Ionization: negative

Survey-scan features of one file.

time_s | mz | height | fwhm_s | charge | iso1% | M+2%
118 | 229.019 | 5.7e0 | 5 | - | - | -
118 | 685.179 | 1.7e1 | 3 | - | - | -
118 | 698.109 | 1.2e1 | 4 | - | - | -
119 | 565.046 | 2.6e1 | 8 | - | - | -
119 | 113.024 | 1.7e1 | 4 | - | - | -
119 | 1008.290 | 1.4e1 | 4 | - | - | -
119 | 935.248 | 1.0e1 | 5 | - | - | -
119 | 159.893 | 5.1e0 | 6 | - | - | -
119 | 483.104 | 1.5e1 | 3 | - | - | -
119 | 440.023 | 6.1e0 | 5 | - | - | -
119 | 634.046 | 6.1e0 | 4 | - | - | -
120 | 1059.308 | 5.1e1 | 3 | - | - | -
120 | 183.014 | 1.8e1 | 3 | - | - | -
120 | 548.964 | 2.6e1 | 4 | - | - | -
120 | 435.031 | 5.1e0 | 4 | - | - | -
121 | 436.046 | 1.6e1 | 6 | - | - | -
122 | 1160.320 | 1.9e1 | 4 | - | - | -
122 | 103.922 | 1.7e1 | 5 | - | - | -
122 | 1161.345 | 1.3e1 | 7 | - | - | -
122 | 173.867 | 7.1e0 | 7 | - | - | -
122 | 111.016 | 5.1e0 | 3 | - | - | -
122 | 1160.844 | 2.8e1 | 6 | - | - | -
122 | 941.309 | 8.1e0 | 4 | - | - | -
123 | 282.081 | 2.4e1 | 3 | - | - | -
123 | 102.947 | 1.7e1 | 7 | - | - | -
124 | 1192.338 | 1.6e1 | 4 | - | - | -
124 | 133.048 | 1.3e1 | 4 | - | - | -
124 | 230.006 | 6.3e0 | 3 | - | - | -
124 | 1313.894 | 2.2e1 | 8 | - | - | -
124 | 113.024 | 1.9e1 | 4 | - | - | -
125 | 1191.367 | 3.9e1 | 4 | - | - | -
125 | 1467.936 | 1.0e1 | 6 | - | - | -
125 | 926.262 | 8.1e0 | 5 | - | - | -
125 | 306.071 | 2.8e1 | 5 | - | - | -
125 | 1619.960 | 1.8e1 | 4 | 2 | 111 | -
125 | 620.005 | 7.1e0 | 2 | - | - | -
125 | 100.929 | 5.0e0 | 7 | - | - | -
126 | 1467.452 | 1.3e1 | 5 | - | - | -
126 | 935.298 | 7.1e0 | 3 | - | - | -
126 | 593.136 | 6.1e0 | 3 | - | - | -
